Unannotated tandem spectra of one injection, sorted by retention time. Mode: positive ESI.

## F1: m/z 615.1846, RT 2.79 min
strong (>30%): 337.1032 338.1063
medium (5-30%): 280.0897 295.1104 301.0729 302.0833 314.8188 337.1455 339.1086 355.0371 357.0589 377.9168 473.0359 613.1272

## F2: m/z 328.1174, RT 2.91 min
strong (>30%): 182.0568 210.0536 210.0913 211.0595 238.0844 282.0745
medium (5-30%): 152.8887 167.0249 222.0594 223.0618 239.0899 283.0782 284.0859 310.1044

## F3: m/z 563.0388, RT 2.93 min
strong (>30%): 293.0134
medium (5-30%): 156.0085 294.0155 295.0095 311.0221
weak (<5%): 85.1101 157.0142 199.9559 206.8171 218.9660 271.0300 272.0407 292.9510 344.9967

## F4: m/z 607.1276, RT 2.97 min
strong (>30%): 337.1030
medium (5-30%): 163.1733 271.0280 293.0150 303.7615 311.0281 314.9924 323.0335 338.1087 339.1093 363.0109 468.9326 480.5321 605.0276

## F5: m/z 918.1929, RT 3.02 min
strong (>30%): 96.9211 212.0760 235.0136 313.1071 321.0501 337.1178 656.7750 679.9000 725.2876 741.7566 772.6445 847.9110 872.0739 884.0196

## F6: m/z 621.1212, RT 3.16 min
strong (>30%): 337.1028
medium (5-30%): 136.9243 156.0042 167.9926 307.0050 307.0360 310.9547 334.2117 335.2555 338.1093 351.9614 512.9145 538.9710 606.9756

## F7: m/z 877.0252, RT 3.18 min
strong (>30%): 307.0015 308.9987
medium (5-30%): 308.0038 310.0035
weak (<5%): 262.9087 311.0004 325.0136 349.0248

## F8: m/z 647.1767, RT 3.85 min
strong (>30%): 333.0620 334.0649
medium (5-30%): 335.0605 336.0656 337.1019
weak (<5%): 335.1092 337.1520 338.1093

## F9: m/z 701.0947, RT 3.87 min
strong (>30%): 333.0630 355.0441
medium (5-30%): 334.0632 356.0454 357.0450
weak (<5%): 126.0020 147.1511 311.0850 333.1260 335.0605 387.0490 608.0142 665.1155 681.0912

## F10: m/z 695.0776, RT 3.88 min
strong (>30%): 385.0456 659.0948 660.1023
medium (5-30%): 181.1195 311.0831 313.0614 333.0625 355.0468 367.2806 386.0479 387.0638 661.1217 663.1577 681.0755

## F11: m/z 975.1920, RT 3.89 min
strong (>30%): 355.0440
medium (5-30%): 326.9973 333.0614 334.0645 356.0440 357.0388 665.1025
weak (<5%): 258.1441 311.1265 337.0997 354.7639 464.9430 681.0997 799.0299

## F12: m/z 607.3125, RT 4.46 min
strong (>30%): 278.1880
medium (5-30%): 90.0621 105.0734 106.0733 160.0497 179.0759 208.8517 214.0461 233.1306 279.1980 284.9309 353.8169 410.7606 586.9264

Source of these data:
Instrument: maXis
Run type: pooled QC
Method: maXis QTOF
Data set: Coral Interface Metabolomics
Tags: Coral
MassIVE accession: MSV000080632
